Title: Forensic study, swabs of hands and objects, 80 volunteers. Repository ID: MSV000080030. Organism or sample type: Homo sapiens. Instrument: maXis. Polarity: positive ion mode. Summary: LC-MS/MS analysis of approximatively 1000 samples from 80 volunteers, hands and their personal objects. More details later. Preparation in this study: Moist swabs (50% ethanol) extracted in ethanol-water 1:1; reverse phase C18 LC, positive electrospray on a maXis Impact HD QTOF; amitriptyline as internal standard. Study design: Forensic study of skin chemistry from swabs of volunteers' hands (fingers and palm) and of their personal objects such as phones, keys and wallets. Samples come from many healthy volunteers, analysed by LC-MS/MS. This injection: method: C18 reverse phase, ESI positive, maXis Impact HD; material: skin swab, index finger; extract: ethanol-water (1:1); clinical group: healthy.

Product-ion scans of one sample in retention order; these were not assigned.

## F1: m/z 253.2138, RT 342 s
205.1336=100  95.0561=95  121.0665=91  217.1974=88  135.1182=84  153.1346=83  93.0661=81  95.0832=71  183.1474=69  235.1292=63  223.1004=61  123.1203=60  177.0518=57  109.0964=53

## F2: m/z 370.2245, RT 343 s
268.2595=100  344.8743=71  127.1099=71  135.1115=51  163.1475=48  305.2460=47  185.1190=46  337.2712=44  200.0377=44  135.0533=43  337.2384=42  135.0880=41  259.2210=41  116.0665=40

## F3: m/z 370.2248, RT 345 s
268.2640=100  147.0743=41  130.0494=35  269.2564=32  143.0056=30  224.2181=30  231.1348=30  113.0946=29  175.0919=29  181.1566=29  205.2446=29  311.1862=29  352.2528=29  368.3755=29

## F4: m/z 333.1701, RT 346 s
253.2126=100  299.2552=13  277.9911=11  287.3388=11  259.1670=11  255.2202=11  161.0925=11  317.2520=11  313.1825=10  314.3071=10  195.1424=10  211.1100=10  223.0439=10  221.1923=9

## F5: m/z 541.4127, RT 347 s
169.1939=100  113.1296=88  199.1665=64  539.3258=60  99.1173=56  231.2310=50  320.2991=47  259.2777=41  264.1606=41  498.4899=41  182.1505=40  401.2331=40  267.1642=40  365.2610=39

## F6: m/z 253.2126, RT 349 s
253.2096=100  97.1058=72  111.1176=67  159.1084=54  237.2216=52  217.1163=50  107.0793=50  191.1832=49  235.1381=46  141.1573=45  219.1745=44  197.1105=43  201.1655=43  169.1044=41

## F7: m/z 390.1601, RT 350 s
367.1472=100  225.1551=76  385.1502=75  243.1566=70  349.1401=64  305.2008=60  287.1849=60  387.1640=50  254.2528=46  332.3570=33  368.1523=33  269.1798=32  178.0899=31  237.1572=31

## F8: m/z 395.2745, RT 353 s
395.2764=100  297.2347=32  320.3028=17  301.1721=15  313.2126=15  197.1329=14  356.8380=14  171.1190=14  151.1045=13  240.1363=13  377.2040=12  223.1300=12  107.0691=12  131.0796=12

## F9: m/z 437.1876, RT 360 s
437.1852=100  375.2467=80  341.2676=65  357.2328=53  223.1287=44  241.1451=42  331.2223=41  332.2247=41  225.1497=38  279.1818=36  193.1286=33  421.2230=30  288.2085=30  262.0323=29

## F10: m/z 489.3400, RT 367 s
489.3412=100  487.2317=27  408.3592=10  409.3828=10  407.3395=8  442.1989=6  133.0852=6  147.0826=4  375.2020=3  457.3632=3  469.3165=3  161.0899=3  217.1428=3  364.3067=3

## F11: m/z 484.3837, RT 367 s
484.3895=100  467.3583=52  482.2183=48  89.0615=40  133.0883=31  177.1113=31  401.2604=29  468.3675=28  227.1297=25  481.2171=24  404.2612=22  402.2556=22  287.0086=21  127.0822=20

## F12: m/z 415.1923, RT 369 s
369.1608=100  387.1725=54  370.1528=37  351.1545=29  136.9209=29  107.0861=26  413.3215=26  189.1218=24  392.1806=24  172.9378=21  371.1437=21  370.1993=20  413.4010=19  367.9557=19

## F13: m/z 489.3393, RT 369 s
407.3333=100  487.2295=55  408.3615=43  239.1474=27  437.1937=23  409.3289=22  133.0837=21  177.1098=20  489.3357=19  363.3102=17  257.2359=15  139.1124=14  486.2464=13  314.2760=12

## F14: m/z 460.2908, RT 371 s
363.3122=100  364.3148=80  369.1628=70  380.3339=49  127.1561=45  409.2164=45  268.2929=44  111.0821=43  364.2360=43  458.3500=41  370.1722=40  391.1672=40  106.0882=39  428.3308=39

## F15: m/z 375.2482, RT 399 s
375.2501=100  373.3643=21  159.1427=18  125.1042=18  338.2976=18  151.1042=17  274.1755=17  339.1647=17  281.2477=16  295.2329=16  357.2167=16  251.0921=15  253.2861=15  357.2805=15

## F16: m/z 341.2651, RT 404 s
341.2650=100  173.1246=5  227.1208=5  296.2728=5  234.0817=5  135.1135=4  211.1475=4  243.0872=4  301.2170=4  317.1620=4  163.0868=4  303.1141=4  293.1264=4  257.1802=4

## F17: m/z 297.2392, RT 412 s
297.2406=100  155.1485=10  115.0751=9  253.8469=9  157.1058=9  205.0909=9  141.1621=9  167.1482=9  95.0813=9  99.1162=9  161.1379=8  282.1061=8  109.1006=8  171.1451=7

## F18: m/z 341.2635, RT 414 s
341.2621=100  323.1979=26  86.0600=25  132.1171=24  177.1045=24  287.2677=24  200.2346=24  163.0690=23  105.0281=21  131.0704=21  231.0349=21  234.0906=21  281.2184=21  309.7463=20

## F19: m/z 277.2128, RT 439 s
233.1274=100  156.0933=78  91.0486=64  149.0200=61  226.0794=61  254.0750=57  219.2069=53  159.1104=48  275.1215=47  191.1448=46  123.1224=43  149.0977=23  150.8798=23  190.0224=16

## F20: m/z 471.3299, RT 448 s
471.3306=100  419.2226=9  251.0429=9  81.0330=7  398.2869=6  441.2126=6  413.3203=6  412.1519=6  315.2881=6  280.2092=6  414.3310=6  455.3272=5  469.3722=5  255.1362=5

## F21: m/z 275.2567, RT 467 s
257.2439=100  258.2446=70  89.0594=32  135.1186=32  95.0578=30  191.1747=29  109.1046=28  149.1193=27  161.0165=25  162.9919=25  192.1462=25  208.0447=24  103.0753=23  193.1616=22

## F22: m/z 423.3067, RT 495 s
423.3072=100  353.3058=20  95.0870=13  242.2819=12  189.1601=11  405.3609=9  229.1693=9  354.3097=9  200.0518=7  119.0885=7  136.1158=7  189.0004=7  257.1960=6  172.1086=6

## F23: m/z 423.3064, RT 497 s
229.1817=100  135.1183=90  131.0887=73  172.1633=64  197.9487=64  228.2335=62  158.9925=61  75.9250=57  107.0798=57  341.2184=57  109.1006=56  133.1084=56  325.2993=56  95.0870=56

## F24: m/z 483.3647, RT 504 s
483.3646=100  481.3704=70  89.0622=12  300.1692=11  383.3047=10  209.0872=10  197.1107=10  197.1972=10  200.1335=10  123.0416=10  137.1081=10  234.1791=10  235.1902=10  296.3071=10

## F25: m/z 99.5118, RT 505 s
97.0104=100  88.0016=97  99.5083=65  97.8398=14

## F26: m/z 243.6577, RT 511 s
232.1508=100  233.1470=49  85.1020=41  160.9849=41  231.1470=32  99.1202=29  223.1450=29  160.9770=29  112.9948=27  151.9758=27  162.9033=24  207.0099=24  209.0357=24  150.9845=23

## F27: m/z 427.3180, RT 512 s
427.3206=100  425.3970=17  170.1533=16  196.9825=15  418.7786=15  336.4109=14  213.0382=14  135.1160=14  425.3613=14  268.0784=13  307.1703=13  189.0784=13  424.4824=13  75.0753=12

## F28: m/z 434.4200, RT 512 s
434.4265=100  175.1350=52  291.1187=50  181.0471=45  164.9837=42  255.2732=42  389.3702=42  149.0542=41  390.3614=40  334.1978=38  121.0294=37  253.0275=37  313.3133=34  291.1934=33

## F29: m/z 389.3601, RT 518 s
149.0211=100  167.0322=37  241.0855=33  114.1342=31  241.0639=29  341.6771=29  189.9809=28  113.1310=27  279.1516=26  181.0118=26  235.8883=26  85.0976=25  387.2564=25  389.3613=24

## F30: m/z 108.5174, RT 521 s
107.9636=100  108.0566=88

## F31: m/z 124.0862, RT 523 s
124.0871=100  108.9493=15

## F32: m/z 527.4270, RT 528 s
527.4276=100  152.0783=2  145.1217=2  175.1257=2  525.3734=2  307.1415=2  252.8624=2  525.6948=2  525.2947=2  487.8163=1  254.2393=1  171.1058=1  211.1673=1  491.4805=1

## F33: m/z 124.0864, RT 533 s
124.0880=100  124.1111=11  124.0362=7  123.8601=5  123.9575=5  123.0848=4

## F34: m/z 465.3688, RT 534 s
465.3678=100  463.3393=30  447.3930=26  448.3969=22  175.1605=22  117.9655=21  255.2609=21  319.0131=21  147.1069=20  141.1363=20  151.1389=20  462.3924=20  463.4249=19  175.1368=19

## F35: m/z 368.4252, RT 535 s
368.4243=100  192.7811=11  223.1006=11  128.9650=10  81.0698=10  224.2780=10  354.1810=10  303.3014=10  199.9679=9  225.2107=9  160.2058=9  347.1937=9  171.0985=9  324.2287=8

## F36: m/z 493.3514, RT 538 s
493.3527=100  327.2515=23  349.2301=7  328.2547=5  99.1150=3  452.4716=3  376.9070=3  447.4159=3  491.3405=3  127.1091=3  310.1289=3  401.6566=2  225.1395=2  281.1895=2

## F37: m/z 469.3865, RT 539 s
467.3717=100  469.3872=68  393.9096=5  203.0836=5  394.3544=4  125.1374=4  190.0092=4  327.2418=4  399.7863=4  414.3650=4  176.1461=4  451.3677=4  467.3092=4  430.3834=4

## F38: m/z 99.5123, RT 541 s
97.0079=100  90.9366=74  80.9400=72  88.0072=44

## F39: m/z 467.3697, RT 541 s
467.3726=100  429.3792=47  159.8131=32  437.2547=30  154.9844=27  464.2971=26  219.0243=25  393.3401=23  262.7053=23  214.2551=23  239.1205=23  450.1640=23  158.0214=22  231.9755=22

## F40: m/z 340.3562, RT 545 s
340.3531=100  327.6846=18  100.0784=17  324.1353=15  133.9722=14  338.3276=14  301.1274=13  271.2675=13  238.1045=13  338.1126=12  302.8201=12  252.0733=11  248.8486=11  286.3019=11

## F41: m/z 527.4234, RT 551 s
527.4280=100  508.4709=9  525.4186=8  525.4046=8  158.9096=7  509.4388=7  97.1057=7  254.2394=6  509.7289=6  490.4587=6  212.1350=5  236.2347=5  123.1178=5  190.0166=5

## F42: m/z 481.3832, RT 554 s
481.3814=100  479.3813=9  275.9657=8  195.1697=8  201.0452=7  239.1602=7  251.2559=7  95.0849=7  439.1393=7  441.2998=7  438.4574=6  257.1956=6  438.4147=6  479.4488=6

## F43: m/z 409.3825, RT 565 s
409.3778=100  149.1333=89  407.2127=62  93.0685=61  271.2390=60  172.1130=54  163.1451=50  123.1151=46  177.1655=41  328.3061=39  121.1046=37  96.0924=36  135.1202=34  229.1946=34

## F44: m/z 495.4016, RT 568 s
495.4007=100  270.3167=7  493.3909=6  228.8079=6  170.1171=5  247.8214=5  301.2002=5  426.8106=5  161.1356=4  121.1039=4  189.1577=4  243.0814=4  437.6592=4  463.3137=4

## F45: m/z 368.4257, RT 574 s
368.4280=100  180.9508=17  271.3004=16  256.2758=14  80.9419=13  163.0032=13  181.0391=13  269.0524=12  311.7794=12  257.1326=12  210.0284=12  135.1206=11  155.0026=11  329.1979=11

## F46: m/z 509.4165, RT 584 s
509.4148=100  469.3867=55  507.4157=39  507.4037=22  287.1807=21  107.0770=20  507.8718=19  281.2944=18  309.2874=17  298.2941=16  226.9583=16  341.6730=16  489.8174=16  494.4326=16

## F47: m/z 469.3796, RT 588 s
467.5407=100  469.3842=91  466.5287=41  291.0507=33  101.0692=31  356.2038=28  451.3601=27  275.1249=26  451.1310=26  90.9766=25  140.0684=25  289.1647=25  305.2325=25  166.0859=24

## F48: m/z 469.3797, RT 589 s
469.3784=100  467.5373=28  287.1746=25  233.0008=22  104.9734=21  247.0742=21  240.2200=20  467.3449=20  466.5347=20  151.1171=19  267.1136=19  300.9797=19  172.1116=19  399.2440=19

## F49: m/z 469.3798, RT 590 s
469.3811=100  466.5368=54  467.5377=20  116.0527=20  188.1067=16  90.0538=15  403.0640=15  299.0618=13  213.2125=13  122.9882=12  349.1897=12  275.3333=12  332.9565=11  199.1116=10

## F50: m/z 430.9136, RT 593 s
226.9500=100  294.9401=25  158.9620=19  226.9982=16  218.9071=14  429.3224=14  429.2891=13  261.1937=13  311.2811=13  191.0048=12  312.2956=12  415.2589=11  245.8693=11  90.9786=10

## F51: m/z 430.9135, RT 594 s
226.9490=100  158.9632=68  429.3206=38  362.9282=28  90.9779=23  198.0942=18  226.9979=17  301.1790=17  295.0934=15  294.9420=14  311.2808=13  91.9804=11  339.3044=11  387.2180=11

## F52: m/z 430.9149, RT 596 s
226.9513=100  158.9633=23  228.9605=21  362.9162=20  167.0612=12  429.3206=12  227.9497=11  165.0938=10  226.9912=10  306.8956=9  364.2940=9  294.9329=9  429.2601=8  90.9765=8

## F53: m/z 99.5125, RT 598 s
88.0046=100  97.0089=81  87.0039=71  96.0105=41  88.0233=32  98.0047=26  89.0017=23  97.0306=16  90.0102=12  78.9971=12  78.0003=11  94.9650=11  79.0152=10  83.9998=10

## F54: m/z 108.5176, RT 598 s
87.0031=100  98.0127=59  86.0085=39  89.0060=23  99.0093=22  96.0069=20  105.0099=20  83.0007=19  106.0165=19  91.8870=18  98.9876=17  97.0139=16  98.0819=12  100.0168=6

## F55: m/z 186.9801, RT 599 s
145.9543=100  163.9625=81  119.9741=80  181.9754=68  129.9732=46  101.9655=34  117.9561=27  118.9654=25  181.9544=21  179.9707=21  182.0031=21  162.9700=21  118.9465=20  135.9699=20

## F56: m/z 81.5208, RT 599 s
79.0184=100  80.0181=18  77.0220=10  79.1014=4

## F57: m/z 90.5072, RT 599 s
88.0241=100  79.0191=54  87.0036=27  88.0039=14  78.9742=9  80.0359=7  80.0145=6  84.0618=6  78.0039=5  87.9029=5

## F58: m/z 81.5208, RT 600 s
79.0182=100  74.9771=37  79.9310=6

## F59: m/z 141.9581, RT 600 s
97.9682=100  126.9692=73  126.9321=50  127.9721=48  84.8894=46  113.9614=39  131.9719=38  84.9605=37  128.9671=36  108.9574=34  133.9699=33  74.9530=31  112.9715=31  114.9663=31

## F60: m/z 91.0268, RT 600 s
88.0231=100  79.0179=43  87.9905=4  79.0714=3  88.0838=3
